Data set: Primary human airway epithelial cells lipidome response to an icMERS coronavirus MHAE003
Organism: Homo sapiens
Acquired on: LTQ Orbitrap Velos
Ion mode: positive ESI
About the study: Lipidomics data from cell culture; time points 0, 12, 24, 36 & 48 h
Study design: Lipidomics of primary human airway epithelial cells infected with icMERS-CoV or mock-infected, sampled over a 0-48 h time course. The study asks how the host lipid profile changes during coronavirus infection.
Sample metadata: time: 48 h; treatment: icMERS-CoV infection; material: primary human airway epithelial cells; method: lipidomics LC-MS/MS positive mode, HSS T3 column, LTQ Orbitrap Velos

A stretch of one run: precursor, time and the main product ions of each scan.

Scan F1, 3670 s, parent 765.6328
strong (>30%): 481.5377 690.7867 691.7924 568.6565
medium (5-30%): 482.5737 569.6603 316.3305
weak (<5%): 733.8711 317.2712 734.8893

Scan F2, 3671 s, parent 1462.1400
strong (>30%): 731.8134 732.8018 730.8418 392.4667
medium (5-30%): 983.0927 590.7732 982.0651 589.8702 591.6696 981.0852

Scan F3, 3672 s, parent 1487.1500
strong (>30%): 757.8467 756.8010 730.8218 731.8336 390.4320 980.1340
medium (5-30%): 392.4380 1008.1512 979.1671 615.7814

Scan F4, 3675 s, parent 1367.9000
strong (>30%): 1350.4374 760.9221 772.9469 1147.1322 1079.3718 801.8604 1351.1648 1303.0900
medium (5-30%): 596.9099 1084.9607

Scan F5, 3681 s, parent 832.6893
strong (>30%): 184.1370 647.7992 803.5098
medium (5-30%): 670.7996 814.9202 533.6193 801.1055 185.0845 630.9487 815.8536

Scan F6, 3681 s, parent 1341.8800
strong (>30%): 774.8569 1341.8763 1051.2590 651.8409 775.9410
medium (5-30%): 781.6539 479.5493 1097.8961 1031.9427 1112.0934

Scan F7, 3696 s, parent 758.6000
strong (>30%): 365.3940 364.3878 740.8119 617.7732 366.3936 394.4680 391.3932 393.4449 392.4093 184.1337

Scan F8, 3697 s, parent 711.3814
strong (>30%): 694.3663 577.7109
medium (5-30%): 340.2490 411.4627 692.8719 578.8420 437.5089 612.8074 665.8082 613.8044

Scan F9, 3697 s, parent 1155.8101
strong (>30%): 1138.3647 994.0709 817.9255 730.9303 1096.2793 1014.3094
medium (5-30%): 995.0566 1095.5677 1112.2853 649.8127

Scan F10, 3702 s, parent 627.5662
strong (>30%): 515.3641 571.4271
medium (5-30%): 459.3018
weak (<5%): 95.0855 109.1012 121.1012 135.1169 264.2689 93.0699 123.1168

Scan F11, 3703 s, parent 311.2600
strong (>30%): 121.1025 81.1152 153.1932
medium (5-30%): 125.1449 238.2854 139.1144 93.0771 115.1299 126.9882 141.1415

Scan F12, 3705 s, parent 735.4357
strong (>30%): 184.1322 718.6133 593.8596 322.1224 717.9781
medium (5-30%): 637.8116 594.7653 716.7823 689.7761 615.7268

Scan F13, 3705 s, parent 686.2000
strong (>30%): 361.0255 359.0283 360.0287 355.0696 357.0674 149.0448 225.0427 221.0841 341.0174 431.0863

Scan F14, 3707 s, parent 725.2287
strong (>30%): 706.8802 707.8157 681.6769 577.7000 364.3601 451.4700 425.4584 682.8113 608.9020 669.7480

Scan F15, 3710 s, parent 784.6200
strong (>30%): 391.4427 390.4457 392.4252 766.8429
medium (5-30%): 393.4682 765.8615 184.1371 419.4749 643.8828 725.7299

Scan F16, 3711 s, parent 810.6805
strong (>30%): 184.0731 627.5883 146.9815
medium (5-30%): 751.5852 264.2683 207.9978 626.5821 605.5446
weak (<5%): 252.2670 160.0861

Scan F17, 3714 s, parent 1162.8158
strong (>30%): 1001.0775 658.9004 675.9559 676.8939 1145.2130 656.9689
medium (5-30%): 876.0302 476.5153 674.9294 839.0146

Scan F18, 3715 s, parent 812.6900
strong (>30%): 671.9219 795.0536
medium (5-30%): 753.9873 725.8784 627.7849 715.0748 615.7820 769.5336 605.9246 755.0450

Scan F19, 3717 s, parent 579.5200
strong (>30%): 504.7243 267.3328 123.1469 151.1949 165.2130 149.1491
medium (5-30%): 560.8066 163.1963 121.1531 522.6988

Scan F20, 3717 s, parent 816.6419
strong (>30%): 184.1352 632.7905
medium (5-30%): 655.8647 185.1258 799.9390 654.7540 631.6941
weak (<5%): 633.4219 186.1148 719.8396

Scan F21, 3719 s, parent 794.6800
strong (>30%): 614.8354 613.8811 632.8663
medium (5-30%): 612.8922 616.8394 631.8785 615.8153
weak (<5%): 602.8521 630.8837 735.7799

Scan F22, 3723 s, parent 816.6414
strong (>30%): 184.1563 631.7653
medium (5-30%): 654.8335 798.9379
weak (<5%): 185.1480 186.1323

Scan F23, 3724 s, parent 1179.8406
strong (>30%): 1163.1871 602.8322 689.6831 652.1793
medium (5-30%): 577.6063 1121.3347 695.1959 832.0388 620.6035 676.0231

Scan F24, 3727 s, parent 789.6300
strong (>30%): 184.2256
medium (5-30%): 185.1673 604.8740 772.0305
weak (<5%): 186.1751 603.9471 771.0648 505.5752

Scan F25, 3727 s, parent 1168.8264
strong (>30%): 1007.2579 1088.2393 1151.1444 582.8166 683.1490
medium (5-30%): 845.4398 520.0918 1125.1189 1109.2317 583.5339

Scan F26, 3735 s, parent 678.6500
strong (>30%): 566.3464 622.4097
medium (5-30%): 565.3425 510.2857
weak (<5%): 621.4038 184.0742 440.2001 541.5553 584.0146 567.9729

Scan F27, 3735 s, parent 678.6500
strong (>30%): 622.6686
medium (5-30%): 621.7578 566.5853
weak (<5%): 620.8517 660.9595 565.6108 623.5314 602.8986 624.2381 661.7901

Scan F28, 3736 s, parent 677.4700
strong (>30%): 621.6034
medium (5-30%): 565.5673 622.3775
weak (<5%): 658.9181 659.9050

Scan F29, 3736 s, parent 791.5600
strong (>30%): 606.7754 184.1422
medium (5-30%): 185.0981 773.8291 605.7839 186.2290
weak (<5%): 607.6891 650.9706 732.0631 774.9456

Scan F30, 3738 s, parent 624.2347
strong (>30%): 221.0839 225.0426 239.0945 149.0447 295.1025 299.0613
medium (5-30%): 281.0506 167.0551 369.1214 355.0692
